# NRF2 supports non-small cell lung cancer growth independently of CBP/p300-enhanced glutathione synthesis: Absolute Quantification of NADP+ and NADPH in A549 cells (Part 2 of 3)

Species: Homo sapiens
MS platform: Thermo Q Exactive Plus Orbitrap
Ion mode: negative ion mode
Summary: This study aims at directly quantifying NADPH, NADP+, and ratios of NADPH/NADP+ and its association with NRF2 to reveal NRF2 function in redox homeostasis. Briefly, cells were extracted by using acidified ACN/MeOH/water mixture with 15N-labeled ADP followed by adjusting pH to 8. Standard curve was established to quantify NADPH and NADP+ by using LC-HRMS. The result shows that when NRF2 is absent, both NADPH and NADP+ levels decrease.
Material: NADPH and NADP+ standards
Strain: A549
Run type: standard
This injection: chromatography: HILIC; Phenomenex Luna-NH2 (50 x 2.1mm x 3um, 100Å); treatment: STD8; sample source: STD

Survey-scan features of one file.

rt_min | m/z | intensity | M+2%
6.23 | 94.981 | 1.1e6 | -
6.23 | 68.996 | 1.2e5 | -
6.25 | 156.944 | 1.1e6 | -
6.25 | 175.043 | 9.7e5 | -
6.25 | 419.089 | 4.8e5 | -
6.25 | 76.970 | 3.3e5 | -
6.25 | 217.037 | 2.7e4 | -
6.25 | 94.981 | 1.1e6 | -
6.25 | 141.012 | 3.0e5 | -
6.27 | 68.996 | 1.2e5 | -
6.28 | 132.982 | 4.6e5 | -
6.28 | 216.978 | 2.9e4 | -
6.28 | 156.944 | 1.1e6 | -
6.28 | 154.943 | 1.2e5 | -
6.29 | 271.925 | 2.7e4 | -
6.30 | 217.027 | 2.8e4 | -
6.31 | 94.981 | 1.1e6 | -
6.31 | 61.988 | 1.0e6 | -
6.31 | 76.970 | 3.3e5 | -
6.31 | 172.950 | 8.5e4 | -
6.31 | 132.982 | 4.5e5 | -
6.31 | 73.030 | 3.4e5 | -
6.32 | 172.951 | 8.3e4 | -
6.34 | 141.012 | 3.0e5 | -
6.35 | 94.981 | 1.1e6 | -
6.36 | 156.944 | 1.1e6 | -
6.36 | 175.043 | 9.6e5 | -
6.36 | 216.983 | 3.9e4 | -
6.36 | 173.962 | 3.3e4 | -
6.37 | 447.084 | 3.1e4 | -
6.37 | 172.966 | 6.8e4 | -
6.38 | 156.944 | 1.2e6 | -
6.38 | 94.981 | 1.1e6 | -
6.38 | 175.043 | 9.4e5 | -
6.38 | 132.982 | 4.6e5 | -
6.38 | 76.970 | 3.1e5 | -
6.38 | 141.012 | 2.8e5 | -
6.38 | 330.947 | 6.6e4 | -
6.38 | 61.021 | 6.3e4 | -
6.39 | 73.030 | 4.5e5 | -
6.40 | 141.029 | 3.5e4 | -
6.40 | 216.978 | 3.0e4 | -
6.40 | 116.929 | 2.4e5 | -
6.41 | 99.007 | 2.3e5 | -
6.41 | 209.041 | 5.1e4 | -
6.41 | 299.013 | 3.0e4 | -
6.42 | 141.037 | 2.7e4 | -
6.43 | 217.031 | 2.6e4 | -
6.44 | 253.075 | 2.7e4 | -
6.45 | 434.933 | 2.5e4 | -
6.45 | 132.982 | 4.2e5 | -
6.45 | 172.950 | 7.9e4 | -
6.45 | 141.030 | 4.2e4 | -
6.46 | 143.021 | 3.0e5 | -
6.46 | 141.012 | 2.7e5 | -
6.46 | 217.027 | 3.6e4 | -
6.47 | 94.981 | 1.0e6 | -
6.47 | 175.043 | 8.8e5 | -
6.50 | 156.944 | 1.1e6 | -
6.50 | 141.012 | 3.0e5 | -
6.50 | 172.951 | 8.5e4 | -
6.50 | 99.007 | 2.0e5 | -
6.51 | 410.585 | 4.5e4 | -
6.51 | 94.981 | 1.1e6 | -
6.51 | 156.944 | 1.1e6 | -
6.51 | 61.988 | 9.9e5 | -
6.52 | 132.982 | 4.5e5 | -
6.52 | 143.021 | 3.0e5 | -
6.52 | 172.966 | 7.3e4 | -
6.52 | 299.013 | 3.2e4 | -
6.53 | 76.970 | 3.5e5 | -
6.53 | 172.950 | 8.9e4 | -
6.54 | 175.043 | 9.7e5 | -
6.55 | 141.012 | 2.7e5 | -
6.55 | 141.012 | 3.1e5 | -
6.57 | 442.980 | 4.8e4 | -
6.58 | 61.988 | 9.2e5 | -
6.58 | 73.030 | 3.8e5 | -
6.59 | 141.013 | 2.5e5 | -
6.59 | 172.965 | 6.5e4 | -
6.61 | 94.981 | 1.1e6 | -
6.61 | 73.030 | 4.0e5 | -
6.61 | 76.970 | 3.2e5 | -
6.61 | 141.013 | 2.4e5 | -
6.61 | 216.983 | 4.4e4 | -
6.62 | 156.944 | 1.0e6 | -
6.62 | 365.556 | 6.5e4 | -
6.63 | 73.030 | 3.9e5 | -
6.64 | 60.020 | 3.7e4 | -
6.64 | 76.970 | 3.1e5 | -
6.64 | 141.028 | 4.2e4 | -
6.65 | 61.988 | 1.0e6 | -
6.65 | 141.005 | 4.4e4 | -
6.66 | 172.966 | 6.7e4 | -
6.66 | 94.981 | 1.1e6 | -
6.66 | 73.030 | 4.4e5 | -
6.66 | 141.024 | 2.2e5 | -
6.66 | 68.996 | 1.1e5 | -
6.66 | 154.955 | 9.8e4 | -
6.67 | 156.944 | 1.1e6 | -
6.68 | 94.981 | 1.1e6 | -
6.68 | 76.970 | 3.1e5 | -
6.70 | 141.012 | 2.9e5 | -
6.70 | 154.941 | 1.3e5 | -
6.70 | 216.983 | 4.0e4 | -
6.70 | 217.027 | 3.3e4 | -
6.71 | 365.054 | 1.3e5 | -
6.71 | 141.030 | 4.0e4 | -
6.71 | 217.034 | 2.7e4 | -
6.72 | 61.988 | 1.0e6 | -
6.72 | 155.002 | 4.0e5 | -
6.74 | 175.043 | 9.1e5 | -
6.74 | 76.970 | 3.2e5 | -
6.74 | 172.965 | 7.3e4 | -
6.74 | 217.023 | 4.4e4 | -
6.74 | 216.979 | 2.9e4 | -
6.74 | 94.981 | 1.1e6 | -
6.74 | 141.012 | 2.8e5 | -
6.74 | 68.996 | 1.3e5 | -
6.74 | 172.951 | 8.5e4 | -
6.74 | 216.972 | 2.7e4 | -
6.77 | 156.944 | 1.1e6 | -
6.77 | 172.951 | 7.7e4 | -
6.77 | 332.982 | 4.4e4 | -
6.77 | 254.949 | 3.3e4 | -
6.77 | 196.903 | 2.6e4 | -
6.78 | 157.951 | 2.6e4 | -
6.79 | 94.981 | 1.1e6 | -
6.79 | 132.982 | 4.4e5 | -
6.79 | 76.970 | 3.2e5 | -
6.79 | 83.025 | 2.1e5 | -
6.79 | 155.951 | 3.5e4 | -
6.80 | 243.033 | 4.8e4 | -
6.83 | 94.981 | 1.1e6 | -
6.83 | 61.988 | 1.0e6 | -
6.83 | 132.982 | 4.6e5 | -
6.83 | 172.966 | 6.4e4 | -
6.83 | 156.944 | 1.1e6 | -
6.84 | 175.043 | 9.9e5 | -
6.84 | 154.941 | 1.3e5 | -
6.84 | 216.983 | 4.2e4 | -
6.84 | 217.027 | 3.2e4 | -
6.85 | 73.030 | 4.3e5 | -
6.85 | 143.021 | 3.0e5 | -
6.85 | 216.972 | 2.7e4 | -
6.86 | 156.944 | 1.0e6 | -
6.86 | 76.970 | 3.3e5 | -
6.87 | 172.968 | 2.9e4 | -
6.87 | 175.043 | 9.3e5 | -
6.88 | 73.030 | 3.8e5 | -
6.88 | 216.986 | 6.8e4 | -
6.88 | 96.978 | 2.9e4 | -
6.89 | 172.952 | 6.8e4 | -
6.91 | 61.988 | 9.5e5 | -
6.91 | 172.966 | 6.1e4 | -
6.92 | 76.970 | 3.2e5 | -
6.92 | 173.962 | 3.0e4 | -
6.92 | 537.344 | 2.7e4 | -
6.92 | 420.092 | 4.2e4 | -
6.93 | 61.988 | 9.6e5 | -
6.93 | 141.012 | 3.2e5 | -
6.93 | 154.942 | 1.4e5 | -
6.93 | 232.913 | 3.1e4 | -
6.95 | 73.030 | 4.1e5 | -
6.95 | 299.013 | 2.8e4 | -
6.96 | 217.033 | 2.8e4 | -
6.97 | 216.979 | 3.5e4 | -
6.98 | 94.981 | 1.1e6 | -
6.98 | 155.002 | 4.1e5 | -
6.98 | 143.021 | 3.0e5 | -
6.98 | 76.970 | 3.0e5 | -
6.98 | 116.026 | 2.9e4 | -
6.98 | 562.960 | 2.9e4 | -
6.98 | 132.982 | 4.7e5 | -
6.98 | 68.996 | 1.1e5 | -
6.99 | 172.950 | 8.1e4 | -
6.99 | 173.962 | 3.1e4 | -
7.00 | 172.966 | 6.9e4 | -
7.01 | 156.944 | 1.1e6 | -
7.01 | 61.988 | 9.9e5 | -
7.01 | 175.043 | 9.6e5 | -
7.01 | 132.982 | 4.7e5 | -
7.01 | 143.021 | 3.2e5 | -
7.01 | 299.013 | 3.3e4 | -
7.02 | 94.981 | 1.1e6 | -
7.02 | 172.966 | 6.8e4 | -
7.02 | 141.034 | 2.7e4 | -
7.02 | 73.030 | 4.6e5 | -
7.02 | 76.970 | 3.3e5 | -
7.03 | 494.302 | 2.7e4 | -
7.04 | 172.950 | 6.9e4 | -
7.05 | 141.012 | 2.7e5 | -
7.06 | 141.030 | 3.6e4 | -
7.06 | 217.027 | 3.4e4 | -
7.07 | 141.023 | 2.7e5 | -
7.09 | 60.020 | 4.8e4 | -
7.10 | 216.979 | 3.8e4 | -
7.11 | 141.012 | 2.9e5 | -
7.11 | 172.950 | 7.7e4 | -
7.11 | 141.028 | 5.1e4 | -
7.12 | 61.989 | 8.8e5 | -
7.12 | 172.969 | 3.2e4 | -
7.14 | 172.951 | 7.7e4 | -
7.14 | 156.944 | 1.0e6 | -
7.14 | 172.966 | 7.7e4 | -
7.14 | 96.978 | 3.5e4 | -
7.16 | 217.027 | 3.2e4 | -
7.17 | 73.030 | 4.3e5 | -
7.18 | 94.981 | 1.1e6 | -
7.18 | 141.013 | 3.4e5 | -
7.18 | 154.942 | 1.4e5 | -
7.19 | 156.944 | 1.0e6 | -
7.20 | 142.017 | 4.5e4 | -
7.22 | 94.981 | 1.1e6 | -
7.22 | 156.944 | 1.1e6 | -
7.22 | 61.988 | 1.0e6 | -
7.22 | 73.030 | 4.3e5 | -
7.22 | 76.970 | 3.1e5 | -
7.22 | 172.965 | 6.5e4 | -
7.23 | 61.021 | 7.6e4 | -
7.23 | 202.030 | 2.7e4 | -
7.23 | 141.012 | 3.0e5 | -
7.24 | 60.020 | 3.9e4 | -
7.24 | 142.020 | 1.5e6 | -
7.27 | 156.944 | 1.1e6 | -
7.27 | 217.027 | 3.1e4 | -
7.28 | 96.978 | 3.3e4 | -
7.28 | 143.021 | 3.0e5 | -
7.28 | 216.981 | 3.8e4 | -
7.29 | 141.012 | 2.9e5 | -
7.30 | 217.034 | 3.1e4 | -
7.31 | 132.982 | 4.6e5 | -
7.31 | 76.970 | 3.1e5 | -
7.31 | 156.944 | 1.1e6 | -
7.31 | 175.043 | 9.5e5 | -
7.32 | 61.988 | 1.0e6 | -
7.33 | 141.033 | 3.6e4 | -
7.33 | 156.944 | 1.0e6 | -
7.34 | 299.013 | 3.3e4 | -
7.35 | 172.966 | 6.7e4 | -
7.36 | 132.982 | 4.7e5 | -
7.36 | 76.970 | 3.1e5 | -
7.36 | 217.026 | 2.8e4 | -
7.36 | 94.981 | 1.1e6 | -
7.36 | 141.012 | 3.1e5 | -
7.36 | 216.983 | 4.5e4 | -
7.36 | 119.017 | 3.4e4 | -
7.37 | 73.030 | 4.1e5 | -
7.37 | 172.968 | 7.0e4 | -
7.38 | 61.021 | 5.7e4 | -
7.38 | 434.932 | 3.0e4 | -
7.39 | 132.982 | 4.4e5 | -
7.39 | 299.013 | 3.0e4 | -
7.39 | 175.043 | 1.0e6 | -
7.39 | 172.951 | 8.0e4 | -
7.39 | 272.922 | 2.6e4 | -
7.40 | 61.021 | 6.4e4 | -
7.40 | 216.980 | 3.7e4 | -
7.41 | 141.033 | 4.0e4 | -
7.42 | 94.981 | 1.1e6 | -
7.42 | 76.970 | 2.8e5 | -
7.43 | 143.021 | 3.1e5 | -
7.43 | 172.966 | 6.7e4 | -
7.44 | 61.988 | 9.9e5 | -
7.45 | 132.982 | 4.7e5 | -
7.45 | 73.030 | 4.0e5 | -
7.45 | 76.970 | 3.1e5 | -
7.45 | 141.012 | 2.9e5 | -
7.45 | 68.996 | 1.3e5 | -
7.45 | 142.017 | 1.3e5 | -
7.45 | 172.952 | 7.1e4 | -
7.48 | 76.970 | 3.0e5 | -
7.48 | 142.017 | 1.6e5 | -
7.48 | 143.021 | 3.1e5 | -
7.49 | 154.942 | 1.0e5 | -
7.50 | 141.012 | 2.9e5 | -
7.52 | 216.980 | 2.9e4 | -
7.53 | 141.012 | 2.9e5 | -
7.54 | 61.988 | 1.0e6 | -
7.54 | 156.944 | 1.0e6 | -
7.54 | 132.982 | 4.2e5 | -
7.54 | 73.030 | 3.9e5 | -
7.54 | 142.017 | 3.7e5 | -
7.54 | 76.970 | 3.1e5 | -
7.54 | 216.972 | 3.2e4 | -
7.55 | 143.021 | 3.0e5 | -
7.56 | 94.981 | 1.1e6 | -
7.57 | 156.944 | 1.2e6 | -
7.57 | 175.043 | 9.5e5 | -
7.57 | 99.007 | 2.0e5 | -
7.57 | 172.966 | 7.1e4 | -
7.57 | 250.361 | 3.5e4 | -
7.58 | 120.022 | 4.6e5 | -
7.58 | 217.026 | 3.1e4 | -
7.58 | 205.013 | 1.3e5 | -
7.58 | 173.962 | 3.4e4 | -
7.59 | 202.030 | 2.7e4 | -
7.60 | 141.012 | 2.9e5 | -
7.60 | 329.038 | 2.9e4 | -
7.61 | 120.022 | 6.1e5 | -
7.61 | 73.030 | 4.2e5 | -
7.61 | 299.013 | 2.8e4 | -
7.61 | 196.053 | 1.3e5 | -
7.61 | 142.518 | 9.6e4 | -
7.61 | 232.937 | 2.6e4 | -
7.61 | 236.185 | 2.5e4 | -
7.62 | 164.012 | 1.5e6 | -
7.62 | 61.988 | 9.4e5 | -
7.62 | 175.002 | 1.2e5 | -
7.62 | 120.524 | 9.6e4 | -
7.62 | 172.966 | 6.6e4 | -
7.62 | 286.044 | 4.8e4 | -
7.62 | 197.061 | 3.9e4 | -
7.63 | 94.981 | 1.0e6 | -
7.63 | 156.944 | 1.2e6 | -
7.63 | 61.988 | 9.9e5 | -
7.63 | 142.017 | 5.4e5 | -
7.63 | 285.040 | 2.6e5 | -
7.63 | 241.050 | 1.1e5 | -
7.63 | 217.034 | 2.6e4 | -
7.64 | 155.002 | 3.9e5 | -
7.64 | 154.941 | 1.3e5 | -
7.64 | 172.950 | 8.2e4 | -
7.65 | 351.012 | 1.0e5 | -
7.65 | 243.033 | 4.7e4 | -
7.65 | 205.515 | 2.9e4 | -
7.66 | 73.030 | 4.2e5 | -
7.66 | 165.014 | 3.3e4 | -
7.67 | 141.012 | 3.2e5 | -
7.67 | 116.929 | 2.4e5 | -
7.69 | 73.030 | 4.1e5 | -
7.69 | 143.021 | 2.9e5 | -
7.70 | 94.981 | 1.1e6 | -
7.71 | 132.982 | 4.5e5 | -
7.71 | 120.022 | 3.9e5 | -
7.71 | 76.970 | 3.2e5 | -
7.71 | 141.012 | 3.0e5 | -
7.73 | 172.951 | 7.7e4 | -
7.74 | 132.982 | 4.8e5 | -
7.75 | 76.970 | 3.2e5 | -
7.75 | 156.944 | 1.1e6 | -
7.75 | 175.043 | 1.0e6 | -
7.75 | 73.030 | 4.4e5 | -
7.75 | 99.007 | 2.1e5 | -
7.75 | 172.966 | 7.2e4 | -
7.76 | 143.021 | 3.0e5 | -
7.77 | 60.020 | 5.2e4 | -
7.78 | 216.983 | 3.8e4 | -
7.79 | 61.988 | 1.0e6 | -
7.79 | 155.002 | 3.8e5 | -
7.79 | 76.970 | 2.9e5 | -
7.81 | 156.944 | 9.7e5 | -
7.81 | 143.021 | 3.1e5 | -
7.82 | 94.981 | 1.1e6 | -
7.82 | 61.988 | 9.8e5 | -
7.82 | 76.970 | 3.2e5 | -
7.82 | 154.941 | 1.3e5 | -
7.82 | 172.950 | 7.9e4 | -
7.84 | 156.944 | 1.1e6 | -
7.84 | 359.015 | 7.7e4 | -
7.84 | 217.027 | 3.5e4 | -
7.84 | 141.023 | 2.6e5 | -
7.84 | 703.005 | 2.6e4 | -
7.85 | 73.030 | 4.1e5 | -
7.85 | 172.966 | 7.1e4 | -
7.86 | 216.983 | 4.6e4 | -
7.87 | 175.043 | 9.9e5 | -
7.87 | 141.012 | 3.2e5 | -
7.87 | 96.978 | 3.7e4 | -
7.88 | 89.025 | 1.5e5 | -
7.89 | 217.023 | 4.7e4 | -
7.90 | 156.944 | 1.1e6 | -
7.90 | 216.980 | 3.3e4 | -
7.90 | 143.021 | 3.0e5 | -
7.90 | 76.970 | 2.9e5 | -
7.90 | 376.045 | 3.1e4 | -
7.91 | 94.981 | 1.1e6 | -
7.91 | 132.982 | 5.1e5 | -
7.91 | 141.000 | 3.1e4 | -
7.91 | 154.941 | 1.2e5 | -
7.91 | 172.950 | 9.0e4 | -
7.91 | 141.034 | 3.2e4 | -
7.91 | 142.017 | 3.2e4 | -
7.92 | 73.030 | 3.9e5 | -
7.93 | 172.966 | 6.9e4 | -
7.95 | 156.944 | 9.9e5 | -
7.95 | 173.962 | 3.6e4 | -
7.95 | 299.013 | 2.6e4 | -
7.96 | 68.996 | 1.2e5 | -
7.96 | 142.018 | 2.9e4 | -
7.99 | 73.030 | 4.3e5 | -
8.00 | 141.030 | 3.4e4 | -
8.01 | 216.983 | 4.3e4 | -
8.01 | 76.970 | 3.2e5 | -
8.02 | 156.944 | 1.1e6 | -
8.03 | 94.981 | 1.2e6 | -
8.03 | 61.988 | 1.0e6 | -
8.04 | 116.929 | 2.2e5 | -
8.04 | 99.007 | 2.1e5 | -
8.04 | 172.966 | 7.3e4 | -
